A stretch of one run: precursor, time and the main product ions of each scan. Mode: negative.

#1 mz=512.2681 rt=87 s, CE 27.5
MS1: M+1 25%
vs, >50%: [512.2690]
m, 5-20%: [56.9209; 91.9753]
w, <5%: [58.0254; 124.0159; 148.9952; 152.8388; 335.9651]

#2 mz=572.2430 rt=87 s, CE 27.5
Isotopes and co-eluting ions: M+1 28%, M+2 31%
vs, >50%: [514.2848]
m, 5-20%: [91.9758; 122.1282; 252.9779; 266.9481; 272.0235; 379.4458; 395.7390; 468.3610; 572.2434]

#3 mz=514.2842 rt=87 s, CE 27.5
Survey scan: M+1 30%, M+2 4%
vs, >50%: [514.2847]
m, 5-20%: [57.1451]
w, <5%: [91.9759]

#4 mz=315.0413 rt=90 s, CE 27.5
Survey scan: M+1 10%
vs, >50%: [315.0420]
m, 5-20%: [271.0521]
w, <5%: [79.9578; 88.9035; 91.9727; 91.9776; 95.9533; 96.9609; 135.0316; 184.0402; 199.0316; 289.0632]

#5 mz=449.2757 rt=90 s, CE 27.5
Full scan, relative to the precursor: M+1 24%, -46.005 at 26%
vs, >50%: [91.9738; 182.1242; 262.0432; 435.8914]

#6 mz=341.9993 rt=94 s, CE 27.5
vs, >50%: [298.0091; 342.0015]
s, 20-50%: [91.9763; 101.9262; 225.9893; 254.0217]
m, 5-20%: [63.9079; 66.0218; 118.8754; 120.0985; 120.1070; 156.9675; 268.0218]

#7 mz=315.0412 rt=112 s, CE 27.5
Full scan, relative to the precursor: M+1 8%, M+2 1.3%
vs, >50%: [315.0417]
m, 5-20%: [271.0516]
w, <5%: [91.9765; 188.8705; 199.0311; 227.0621; 229.0417; 289.0624]

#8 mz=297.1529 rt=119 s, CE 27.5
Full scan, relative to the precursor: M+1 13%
vs, >50%: [297.1533]
w, <5%: [95.0745; 141.1091; 183.0132; 219.9143; 253.2943; 286.8913]

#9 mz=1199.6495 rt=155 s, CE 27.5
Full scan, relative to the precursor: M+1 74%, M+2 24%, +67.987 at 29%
vs, >50%: [91.9722; 91.9786; 112.9873]
s, 20-50%: [122.0476; 303.2325; 489.0479; 528.3073; 550.1068; 732.9566; 798.9490]

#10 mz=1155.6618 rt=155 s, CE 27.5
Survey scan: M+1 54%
vs, >50%: [91.9764; 303.2327; 327.2328; 552.3106]
s, 20-50%: [294.1660]

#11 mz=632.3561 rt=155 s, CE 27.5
vs, >50%: [89.0252]
m, 5-20%: [91.9742; 112.9869; 303.2331; 406.1696]
w, <5%: [204.1591; 232.0781]

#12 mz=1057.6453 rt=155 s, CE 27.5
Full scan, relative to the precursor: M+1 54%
vs, >50%: [91.9781; 253.2180; 279.2339; 478.2960; 504.3110]
s, 20-50%: [91.9723; 95.0062; 108.1224; 256.2787; 842.5432]

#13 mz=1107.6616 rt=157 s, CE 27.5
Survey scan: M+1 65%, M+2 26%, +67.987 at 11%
vs, >50%: [279.2330; 303.2328; 504.3101; 528.3100]
m, 5-20%: [224.0699; 242.0813]
w, <5%: [259.2442]

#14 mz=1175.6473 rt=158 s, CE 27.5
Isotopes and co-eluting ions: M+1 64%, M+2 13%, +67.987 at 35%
vs, >50%: [112.9873]
m, 5-20%: [91.9730; 91.9782; 141.0966; 279.2294; 281.2173; 528.3147; 674.7709]

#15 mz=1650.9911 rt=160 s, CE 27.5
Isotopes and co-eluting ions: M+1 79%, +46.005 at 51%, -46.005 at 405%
vs, >50%: [279.2340; 303.2334; 528.3093; 723.8371; 845.2868; 846.3514; 1461.1465]
s, 20-50%: [152.9283; 198.2384; 272.7650; 282.2443; 504.3122; 552.5723]

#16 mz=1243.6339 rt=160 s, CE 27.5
vs, >50%: [91.9729; 112.9877]
s, 20-50%: [91.9790; 112.7185; 273.4162]

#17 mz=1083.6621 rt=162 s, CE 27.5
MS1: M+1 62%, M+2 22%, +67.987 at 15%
vs, >50%: [279.2332; 504.3102]
m, 5-20%: [224.0699]

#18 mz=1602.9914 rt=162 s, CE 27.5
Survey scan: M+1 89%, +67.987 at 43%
vs, >50%: [279.2332; 504.3102]
m, 5-20%: [224.0708]
w, <5%: [507.0695; 1243.1466]

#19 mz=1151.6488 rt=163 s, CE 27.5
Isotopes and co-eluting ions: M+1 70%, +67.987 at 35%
vs, >50%: [112.9872]
s, 20-50%: [504.3087]
m, 5-20%: [279.2331]
w, <5%: [91.9724; 91.9779; 136.1609; 158.9015; 502.7469]

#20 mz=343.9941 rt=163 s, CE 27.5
vs, >50%: [256.0153; 300.0055; 343.9956]
s, 20-50%: [91.9718; 91.9783; 103.9213; 227.9846]
m, 5-20%: [87.0662; 104.9294; 158.9638; 212.0269; 232.2767; 245.0173; 245.9954; 254.0117; 276.3327]

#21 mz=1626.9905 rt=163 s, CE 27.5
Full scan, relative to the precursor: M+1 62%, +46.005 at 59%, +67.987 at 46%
vs, >50%: [279.2328; 504.3092]
s, 20-50%: [303.2335; 528.3111; 878.5881; 990.7592]
m, 5-20%: [123.6280; 247.5322; 264.7724; 290.9407; 438.6324; 460.6056]

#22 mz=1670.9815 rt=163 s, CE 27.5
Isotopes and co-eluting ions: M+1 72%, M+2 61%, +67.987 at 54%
vs, >50%: [504.3087]
s, 20-50%: [166.9378; 181.1158; 394.3526; 446.6872; 540.4762; 825.5541; 993.6378]
m, 5-20%: [137.4122; 162.9290]

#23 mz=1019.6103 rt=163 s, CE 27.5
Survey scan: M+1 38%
vs, >50%: [91.9748; 303.2335]
s, 20-50%: [500.2816]
m, 5-20%: [71.0430; 83.0012; 90.9033; 259.2446; 279.2328; 415.9488]

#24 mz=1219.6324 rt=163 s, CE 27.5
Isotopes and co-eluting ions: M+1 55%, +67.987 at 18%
vs, >50%: [91.9776; 112.9871]
m, 5-20%: [91.9714; 279.2336; 504.3089]

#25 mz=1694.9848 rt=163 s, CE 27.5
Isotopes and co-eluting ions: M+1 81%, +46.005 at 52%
vs, >50%: [146.4435; 178.9496; 204.2676; 206.9431; 214.3297; 353.7295; 712.0029; 1182.8573]

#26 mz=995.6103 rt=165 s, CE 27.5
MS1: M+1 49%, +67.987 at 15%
vs, >50%: [279.2331]
s, 20-50%: [91.9730; 476.2790]
m, 5-20%: [91.9795; 196.0381]
w, <5%: [298.8244]

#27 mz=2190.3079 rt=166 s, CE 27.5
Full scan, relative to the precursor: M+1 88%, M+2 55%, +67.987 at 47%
vs, >50%: [232.4695; 244.5428; 302.4198; 471.8131; 1209.0404]

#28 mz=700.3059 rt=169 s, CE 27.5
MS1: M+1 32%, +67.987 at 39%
vs, >50%: [91.9746]
s, 20-50%: [387.7327; 544.9217; 626.7994]
m, 5-20%: [61.9490]

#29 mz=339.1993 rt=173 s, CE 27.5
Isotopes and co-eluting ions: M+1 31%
vs, >50%: [339.2003]
w, <5%: [91.9742; 119.9723; 250.8075; 308.8084]

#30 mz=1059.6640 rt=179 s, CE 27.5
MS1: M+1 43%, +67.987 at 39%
vs, >50%: [91.9732; 255.2330]
s, 20-50%: [146.0975; 279.2332; 366.9081; 480.3111; 560.1219; 658.1382; 866.5504; 870.9808]

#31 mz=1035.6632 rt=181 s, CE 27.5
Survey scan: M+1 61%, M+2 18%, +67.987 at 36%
vs, >50%: [255.2334; 480.3100]
w, <5%: [224.0698]

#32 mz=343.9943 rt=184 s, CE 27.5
vs, >50%: [91.9733; 300.0056; 343.9964]
s, 20-50%: [256.0160]
m, 5-20%: [103.9213; 158.9641; 227.9840]

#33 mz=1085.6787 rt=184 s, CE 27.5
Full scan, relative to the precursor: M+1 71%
vs, >50%: [91.9736; 255.2330; 305.2488; 480.3087; 530.3267]
m, 5-20%: [127.1026; 224.0723; 262.1969; 400.7148; 413.3869; 510.7390; 814.3939]

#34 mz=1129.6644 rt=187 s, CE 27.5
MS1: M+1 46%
vs, >50%: [112.9874]
s, 20-50%: [91.9727; 91.9779; 96.0417; 342.7952; 725.6498; 749.5378; 753.7043]

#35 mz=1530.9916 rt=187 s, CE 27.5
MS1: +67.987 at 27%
vs, >50%: [255.2334; 480.3100]
m, 5-20%: [224.0695]

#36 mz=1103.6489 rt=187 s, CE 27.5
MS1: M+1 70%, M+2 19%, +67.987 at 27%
vs, >50%: [112.9872]
m, 5-20%: [91.9732; 255.2325; 480.3101]
w, <5%: [91.9785]

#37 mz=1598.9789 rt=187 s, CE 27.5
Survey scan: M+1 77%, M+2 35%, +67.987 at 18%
vs, >50%: [112.9871; 480.3093]
s, 20-50%: [255.2329]
m, 5-20%: [112.5371; 115.4176; 130.8456; 143.9992; 154.6405; 155.0144; 204.8384; 224.3846; 232.7988; 246.7536; 525.3668; 693.6907; 917.0403; 1225.3263]

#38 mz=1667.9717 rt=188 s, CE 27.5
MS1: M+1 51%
vs, >50%: [161.7807; 182.9165; 232.6344; 265.4388; 297.9247; 348.3929; 471.5212; 1130.4008; 1283.0277; 1447.1890; 1623.0618]
s, 20-50%: [126.0742; 129.9290; 133.7464]

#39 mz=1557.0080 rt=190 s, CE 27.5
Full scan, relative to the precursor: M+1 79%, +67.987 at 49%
vs, >50%: [255.2335; 281.2488; 480.3102; 506.3255]
m, 5-20%: [224.0705; 308.8860; 323.4812; 372.3599; 439.3184; 844.6686; 1499.0425]
w, <5%: [136.3524]

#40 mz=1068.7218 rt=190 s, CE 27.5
vs, >50%: [255.2336; 288.2925; 480.3102; 513.3691]
m, 5-20%: [76.0384; 91.9717; 91.9766; 141.0004; 210.0753; 214.0117; 224.0707; 257.9769; 305.0750; 313.3338; 321.3561; 365.7307; 690.3986; 768.7992]

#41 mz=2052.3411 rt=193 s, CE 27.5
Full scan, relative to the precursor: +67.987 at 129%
vs, >50%: [480.3089]
s, 20-50%: [186.0489; 255.2330; 281.2498; 322.3513; 331.1283; 377.0099; 506.3253; 593.1068; 794.9840; 1468.9521]
m, 5-20%: [145.3198; 154.0488; 168.5605; 189.9148]

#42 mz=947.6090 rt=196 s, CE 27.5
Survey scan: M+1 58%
vs, >50%: [91.9755; 255.2335]
s, 20-50%: [452.2796]
m, 5-20%: [71.1053; 98.0813; 147.1310; 196.9163; 241.1477; 252.0620; 388.6592; 502.5223; 655.6314]

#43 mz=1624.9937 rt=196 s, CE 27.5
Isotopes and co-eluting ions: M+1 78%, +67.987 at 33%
vs, >50%: [170.1115; 259.9732; 376.2404; 453.1329; 462.0705; 645.1038; 946.5141; 1388.7286]
s, 20-50%: [118.4298; 130.5920; 148.7233; 216.3619]

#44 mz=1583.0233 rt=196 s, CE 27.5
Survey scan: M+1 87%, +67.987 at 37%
vs, >50%: [281.2482; 480.3078; 506.3255]
s, 20-50%: [255.2333]
m, 5-20%: [112.4562; 138.7304; 177.5027; 224.0706; 232.8505; 306.9475; 721.9705]
w, <5%: [130.4091; 131.5892]

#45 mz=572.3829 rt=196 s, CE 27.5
vs, >50%: [287.2866]
s, 20-50%: [91.9742; 512.3632]
m, 5-20%: [224.0700]

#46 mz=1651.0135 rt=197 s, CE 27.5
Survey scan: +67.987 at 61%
vs, >50%: [175.0257; 233.6857; 267.6149; 281.2479; 473.7362; 555.2277; 669.8429; 717.3790]
s, 20-50%: [115.4666; 126.7994; 133.4636; 133.6406; 134.1768; 149.9205; 179.2918]

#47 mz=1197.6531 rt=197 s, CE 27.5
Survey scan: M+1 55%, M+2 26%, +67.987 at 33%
vs, >50%: [112.9869]
s, 20-50%: [91.9766; 191.1461; 281.2472; 427.4840; 779.0815]
m, 5-20%: [205.1367; 274.2423]

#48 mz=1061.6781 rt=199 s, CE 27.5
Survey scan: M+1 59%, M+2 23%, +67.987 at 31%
vs, >50%: [255.2333; 281.2492; 480.3098; 506.3255]
s, 20-50%: [91.9736]
m, 5-20%: [91.9799; 191.8151; 217.8092; 224.0703; 535.9414; 554.8553; 587.7796]

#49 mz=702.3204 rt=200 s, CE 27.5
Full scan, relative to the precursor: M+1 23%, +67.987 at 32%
vs, >50%: [91.9770]
s, 20-50%: [112.9873; 177.1659; 425.3717; 507.9177; 549.3156]
m, 5-20%: [55.9137]

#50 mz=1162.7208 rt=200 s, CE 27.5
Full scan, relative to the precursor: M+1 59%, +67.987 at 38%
vs, >50%: [91.9725; 91.9789; 112.9872]
s, 20-50%: [122.9401; 192.1377; 256.1045; 455.5081; 779.0748]

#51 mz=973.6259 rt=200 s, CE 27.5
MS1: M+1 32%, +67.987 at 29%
vs, >50%: [255.2327; 452.2786]
s, 20-50%: [91.9769; 281.2491]
m, 5-20%: [91.9715; 390.3976; 640.4316; 960.5367]

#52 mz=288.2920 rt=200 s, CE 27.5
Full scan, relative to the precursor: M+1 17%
vs, >50%: [288.2925]
m, 5-20%: [56.4083; 71.1233; 76.3717; 80.6395; 91.2072]
w, <5%: [53.5248; 56.9732]

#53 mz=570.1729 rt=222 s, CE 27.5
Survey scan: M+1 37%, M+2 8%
vs, >50%: [511.1609; 526.1817]
s, 20-50%: [91.9729; 91.9780]
m, 5-20%: [66.9857; 324.8976; 567.7386]

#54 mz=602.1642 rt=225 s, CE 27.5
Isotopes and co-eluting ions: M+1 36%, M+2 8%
vs, >50%: [91.9773; 143.1538]
s, 20-50%: [91.9722; 120.9211; 121.0588]

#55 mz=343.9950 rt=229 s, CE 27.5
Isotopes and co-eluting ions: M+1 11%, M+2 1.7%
vs, >50%: [300.0053; 343.9962]
s, 20-50%: [91.9741; 103.9215; 227.9857; 256.0158]
m, 5-20%: [91.9794; 92.0454; 208.2110]

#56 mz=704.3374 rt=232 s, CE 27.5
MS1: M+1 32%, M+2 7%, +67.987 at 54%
vs, >50%: [91.9733; 112.9871]
s, 20-50%: [91.9786; 200.8577]
m, 5-20%: [52.8947; 283.3032; 371.9785; 493.4467; 499.0152]

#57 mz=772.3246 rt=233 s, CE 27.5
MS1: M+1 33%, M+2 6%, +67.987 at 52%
vs, >50%: [91.9737; 112.9872]
s, 20-50%: [98.0587; 227.1551; 476.3738]

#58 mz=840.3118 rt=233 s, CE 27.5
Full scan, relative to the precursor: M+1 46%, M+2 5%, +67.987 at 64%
vs, >50%: [112.9873]
s, 20-50%: [91.9743; 115.9736; 216.2172; 282.2212; 652.7429]

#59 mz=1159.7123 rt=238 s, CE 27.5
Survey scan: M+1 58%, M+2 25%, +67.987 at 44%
vs, >50%: [112.9871]
m, 5-20%: [91.9739; 283.2646; 508.3429]

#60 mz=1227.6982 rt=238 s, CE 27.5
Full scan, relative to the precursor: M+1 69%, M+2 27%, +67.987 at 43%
vs, >50%: [112.9872]
s, 20-50%: [91.9776]
m, 5-20%: [91.9712; 180.9745]
w, <5%: [283.2654; 508.3440; 772.5170; 832.7009; 1028.9464]

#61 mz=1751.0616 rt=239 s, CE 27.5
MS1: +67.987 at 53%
vs, >50%: [283.2654; 508.3421]
s, 20-50%: [121.7792; 162.2372; 162.9561; 164.8869; 180.9738; 224.8724; 315.3435; 330.2200; 440.2636; 463.4700; 560.1762; 836.7835; 1109.5565; 1427.9977; 1697.1179]
m, 5-20%: [148.4621]

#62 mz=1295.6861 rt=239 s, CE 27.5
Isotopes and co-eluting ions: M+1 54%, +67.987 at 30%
vs, >50%: [91.9739; 112.9871]
m, 5-20%: [94.0524; 128.0501; 646.2120; 885.1736; 1129.4596]

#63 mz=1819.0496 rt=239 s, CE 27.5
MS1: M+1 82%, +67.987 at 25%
vs, >50%: [140.0110; 142.0119; 201.0715; 218.5541; 219.8070; 248.9626; 338.4924; 458.8908; 608.4665; 614.2019; 731.5989; 773.1571; 881.0068; 1088.4943]

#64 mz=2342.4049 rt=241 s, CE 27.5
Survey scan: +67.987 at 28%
vs, >50%: [283.2639; 416.0171; 508.3402; 782.4588; 1484.9340]
s, 20-50%: [164.3139; 167.0856; 181.6944; 189.3150; 191.8848; 193.8715; 195.7400]

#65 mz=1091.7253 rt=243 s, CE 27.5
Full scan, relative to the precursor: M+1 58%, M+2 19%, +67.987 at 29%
vs, >50%: [283.2644; 508.3414]
m, 5-20%: [224.0697]

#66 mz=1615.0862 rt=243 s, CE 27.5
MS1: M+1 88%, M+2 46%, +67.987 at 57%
vs, >50%: [283.2646; 508.3413]
w, <5%: [224.0699]

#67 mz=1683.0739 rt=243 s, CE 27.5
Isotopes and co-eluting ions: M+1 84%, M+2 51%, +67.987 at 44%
vs, >50%: [508.3415]
s, 20-50%: [283.2652]
m, 5-20%: [166.1817; 172.1481; 178.7545; 191.8981; 216.2726; 392.9025; 457.1904; 958.7938; 969.3841; 1087.5481; 1506.9432]

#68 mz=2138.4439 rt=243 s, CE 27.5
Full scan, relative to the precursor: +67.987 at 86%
vs, >50%: [508.3409]
s, 20-50%: [283.2645]
m, 5-20%: [509.3459]

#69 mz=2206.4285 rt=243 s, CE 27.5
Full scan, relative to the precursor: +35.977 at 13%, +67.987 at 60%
vs, >50%: [508.3417]
s, 20-50%: [283.2641]
m, 5-20%: [422.1768; 438.9103; 448.4335; 462.5720; 465.5064; 509.3456; 584.8509; 584.9479; 1327.6458; 1525.4559]

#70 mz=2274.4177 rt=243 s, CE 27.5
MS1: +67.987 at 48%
vs, >50%: [283.2650; 508.3405]
s, 20-50%: [179.7839; 210.0382; 296.7733; 358.2129; 575.5836; 856.9493; 905.3415; 1145.9557; 1616.4933]
m, 5-20%: [181.4721]

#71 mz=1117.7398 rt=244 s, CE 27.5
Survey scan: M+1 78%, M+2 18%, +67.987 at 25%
vs, >50%: [91.9754; 283.2649; 309.2804; 508.3399; 534.3604]
m, 5-20%: [79.9901; 109.9707; 127.8463; 330.1419; 435.1726; 446.3084; 466.0138; 474.0972; 572.7911; 1095.3020]

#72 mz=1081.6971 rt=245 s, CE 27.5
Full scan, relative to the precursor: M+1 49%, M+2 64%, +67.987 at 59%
vs, >50%: [283.2648; 508.3406]
s, 20-50%: [91.9768]
m, 5-20%: [111.9822; 334.8775; 492.4206; 594.9331; 777.0079]

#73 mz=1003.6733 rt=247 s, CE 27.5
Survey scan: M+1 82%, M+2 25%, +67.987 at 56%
vs, >50%: [283.2646]
s, 20-50%: [480.3097]
m, 5-20%: [91.9744; 196.0383]
w, <5%: [476.1361; 498.0113; 595.0146]

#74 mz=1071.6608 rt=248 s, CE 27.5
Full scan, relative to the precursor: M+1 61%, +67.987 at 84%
vs, >50%: [283.2651; 480.3102]
s, 20-50%: [91.9732]
m, 5-20%: [94.8548; 118.8373; 375.3280; 398.0798; 483.4753; 812.8601; 1066.3953]

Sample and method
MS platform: Thermo Q Exactive Orbitrap
Study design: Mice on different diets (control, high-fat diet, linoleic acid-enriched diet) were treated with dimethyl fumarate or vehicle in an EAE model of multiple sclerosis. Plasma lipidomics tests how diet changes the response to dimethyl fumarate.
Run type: pooled QC
Sample: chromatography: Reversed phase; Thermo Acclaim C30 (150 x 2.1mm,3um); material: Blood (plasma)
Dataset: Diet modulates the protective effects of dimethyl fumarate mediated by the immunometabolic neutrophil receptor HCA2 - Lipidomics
